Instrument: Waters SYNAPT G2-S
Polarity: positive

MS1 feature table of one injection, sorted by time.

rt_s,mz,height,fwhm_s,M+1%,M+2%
1029,205.161,5.4e2,2,35,-
1030,229.050,5.5e2,4,-,-
1032,345.283,4.6e2,4,-,-
1033,491.281,4.7e2,2,-,-
1033,446.267,6.1e2,3,-,-
1035,175.625,5.6e2,3,-,-
1042,147.011,4.8e2,2,-,-
1043,291.137,5.8e2,4,-,-
1043,331.215,5.0e2,2,-,-
1044,229.049,7.2e2,4,-,-
1045,205.162,4.6e2,2,-,-
1047,491.277,6.8e2,2,-,-
1047,291.137,6.0e2,1,-,-
1047,331.214,4.7e2,1,-,-
1053,447.254,4.7e2,2,-,-
1053,229.050,4.8e2,3,-,-
1055,229.050,4.8e2,1,-,-
1056,491.279,5.9e2,1,-,-
1059,205.162,5.5e2,1,-,-
1063,491.281,5.3e2,3,-,-
1064,331.212,5.1e2,4,-,-
1064,291.137,5.0e2,3,28,-
1064,491.276,6.8e2,5,-,-
1064,98.976,1.3e3,13,-,-
1065,205.162,5.6e2,1,-,-
1068,140.002,5.4e2,3,-,-
1068,446.267,4.8e2,5,-,-
1070,175.626,4.8e2,1,-,-
1070,158.997,5.5e2,2,-,-
1073,229.049,7.7e2,2,-,-
1073,447.251,8.6e2,6,-,-
1077,140.002,4.7e2,4,-,-
1078,175.626,6.5e2,1,-,-
1079,446.268,5.4e2,1,-,-
1080,491.272,6.9e2,1,-,-
1082,147.011,4.7e2,2,-,-
1083,291.136,5.8e2,3,-,-
1086,175.624,5.7e2,1,-,-
1086,446.267,5.5e2,1,-,-
1087,491.277,6.9e2,5,36,-
1087,205.162,5.0e2,4,-,-
1090,205.162,4.6e2,1,-,-
1093,291.136,5.5e2,1,-,-
1095,147.011,5.1e2,1,-,-
1096,229.050,5.6e2,2,-,-
1096,140.002,4.6e2,1,-,-
1099,291.139,5.5e2,2,-,-
1104,98.976,1.2e3,12,-,-
1104,447.250,8.7e2,2,25,-
1104,229.049,6.1e2,1,-,-
1105,205.161,4.6e2,1,-,-
1106,158.996,4.7e2,1,-,-
1108,147.011,5.6e2,1,-,-
1108,205.162,4.8e2,2,-,-
1111,491.277,8.6e2,6,-,-
1111,291.136,7.1e2,4,-,-
1113,345.282,4.5e2,1,-,-
1113,175.625,4.8e2,6,-,-
1117,446.266,6.3e2,1,-,-
1117,491.281,5.2e2,1,-,-
1120,447.252,7.4e2,3,-,-
1120,175.625,5.1e2,2,-,-
1123,229.050,6.8e2,4,-,-
1124,446.266,5.3e2,5,-,-
1126,205.163,5.6e2,1,-,-
1132,175.625,6.0e2,2,-,-
1132,447.252,8.4e2,8,-,-
1134,291.136,7.0e2,7,-,-
1135,229.048,5.1e2,2,-,-
1135,229.050,7.6e2,2,-,-
1136,205.162,5.1e2,2,-,-
1137,158.996,5.7e2,1,-,-
1137,491.278,7.0e2,5,-,-
1143,147.012,6.0e2,1,-,-
1146,491.280,6.4e2,2,-,-
1146,447.255,6.6e2,2,-,-
1149,447.250,9.5e2,4,-,-
1150,175.626,4.7e2,2,28,-
1153,229.050,5.2e2,3,-,-
1155,491.276,7.3e2,10,46,-
1156,291.136,6.0e2,6,-,-
1158,175.626,5.9e2,2,-,-
1158,140.002,4.6e2,2,-,-
1161,229.050,6.1e2,3,14,-
1163,229.050,5.9e2,3,-,-
1164,147.010,5.8e2,3,-,-
1164,205.162,4.6e2,3,42,-
1168,447.254,5.3e2,3,-,-
1170,140.002,5.1e2,4,-,-
1173,175.625,5.9e2,1,-,-
1175,447.250,8.6e2,2,-,-
1175,98.976,1.4e3,18,6,-
1176,229.049,5.4e2,1,-,-
1178,446.267,4.9e2,6,-,-
1178,345.281,4.8e2,4,-,-
1179,291.137,6.0e2,8,-,-
1185,158.997,5.2e2,2,-,-
1189,140.001,5.1e2,2,-,-
1189,175.626,4.8e2,1,-,-
1190,205.163,5.6e2,1,-,-
1192,491.278,9.7e2,2,-,-
1195,140.002,4.9e2,3,-,-
1196,229.050,7.3e2,5,-,-
1196,147.011,4.6e2,2,-,-
1196,205.163,6.1e2,1,-,-
1197,175.625,4.6e2,2,-,-
1197,446.266,4.6e2,2,-,-
1199,229.050,6.6e2,7,-,-
1200,158.996,5.4e2,1,-,-
1201,147.011,5.0e2,1,-,-
1201,331.213,4.8e2,1,-,-
1203,491.276,7.7e2,2,-,-
1204,446.267,5.7e2,5,33,-
1205,171.149,6.2e2,1,-,-
1210,447.253,6.6e2,2,-,-
1212,229.050,5.8e2,5,-,-
1212,491.279,6.4e2,2,-,-
1214,345.284,4.7e2,1,-,-
1218,205.162,6.9e2,1,-,-
1218,147.010,4.5e2,2,-,-
1222,147.011,4.7e2,2,-,-
1222,447.250,8.1e2,5,-,-
1223,175.626,5.3e2,2,-,-
1224,171.150,4.8e2,1,-,-
1227,229.050,5.6e2,5,-,-
1228,446.267,5.2e2,2,-,-
1228,158.996,5.2e2,1,-,-
1230,140.002,5.1e2,6,-,-
1230,491.277,7.5e2,2,-,-
1231,345.281,4.5e2,5,-,-
1232,447.254,7.1e2,3,-,-
1232,331.213,5.9e2,2,-,-
1239,446.266,5.2e2,3,32,-
1242,291.136,4.9e2,5,-,-
1242,98.976,1.1e3,19,-,-
1243,345.282,4.6e2,1,-,-
1243,331.213,4.9e2,1,-,-
1244,158.996,5.1e2,1,-,-
1245,229.050,5.9e2,9,-,-
1245,205.163,5.3e2,2,-,-
1248,229.050,5.6e2,3,-,-
1250,175.626,5.4e2,2,-,-
1252,447.253,8.5e2,3,31,-
1252,446.267,5.6e2,4,-,-
1253,447.251,7.1e2,5,41,-
1253,229.050,7.0e2,1,-,-
1255,447.248,6.8e2,1,-,-
1255,344.279,1.6e3,31,-,-
1260,175.625,5.9e2,3,-,-
1262,491.277,6.5e2,4,-,-
1263,447.255,5.6e2,2,-,-
1264,291.136,6.1e2,10,-,-
1265,158.996,4.6e2,4,-,-
1266,140.002,4.7e2,1,-,-
1268,205.162,4.7e2,1,-,-
1268,175.625,5.9e2,1,35,-
1270,447.251,1.0e3,11,-,-
1270,175.626,5.5e2,1,-,-
1271,140.002,4.7e2,2,-,-
1271,171.149,4.6e2,2,-,-
1273,98.976,1.2e3,26,-,-
1274,446.267,6.3e2,3,35,-
1274,147.011,4.6e2,1,-,-
1274,229.051,4.6e2,2,-,-
1274,205.163,4.5e2,1,-,-
1276,229.050,4.7e2,6,-,-
1277,205.162,4.8e2,2,-,-
1279,175.625,5.8e2,1,-,-
1280,175.625,5.7e2,1,-,-
1287,491.277,7.6e2,7,-,-
1288,175.626,5.2e2,2,-,-
1291,140.002,5.0e2,5,-,-
1292,331.212,4.6e2,4,-,-
1292,229.050,7.6e2,3,15,-
1293,205.162,4.9e2,2,-,-
1294,291.138,4.8e2,1,-,-
1295,331.213,5.6e2,1,-,-
1295,205.162,5.1e2,4,-,-
1296,446.267,5.7e2,2,-,-
1303,229.050,5.5e2,2,-,-
1308,491.279,5.1e2,1,32,-
1312,331.211,4.6e2,2,-,-
1312,291.136,6.0e2,2,29,-
1312,446.262,4.7e2,2,-,-
1312,175.626,6.7e2,3,-,-
1312,491.274,5.8e2,2,-,-
1315,291.136,4.8e2,1,-,-
1315,491.277,7.4e2,4,-,-
1315,229.050,6.4e2,3,-,-
1316,446.267,4.6e2,9,-,-
1317,175.626,5.1e2,1,-,-
1319,175.625,6.0e2,1,-,-
1319,205.162,6.1e2,1,-,-
1319,447.250,7.6e2,8,-,-
1327,446.266,5.4e2,2,-,-
1327,158.997,5.0e2,2,-,-
1328,229.050,6.3e2,3,-,-
1328,291.136,6.2e2,4,-,-
1332,175.626,4.8e2,4,-,-
1333,446.268,5.0e2,7,-,-
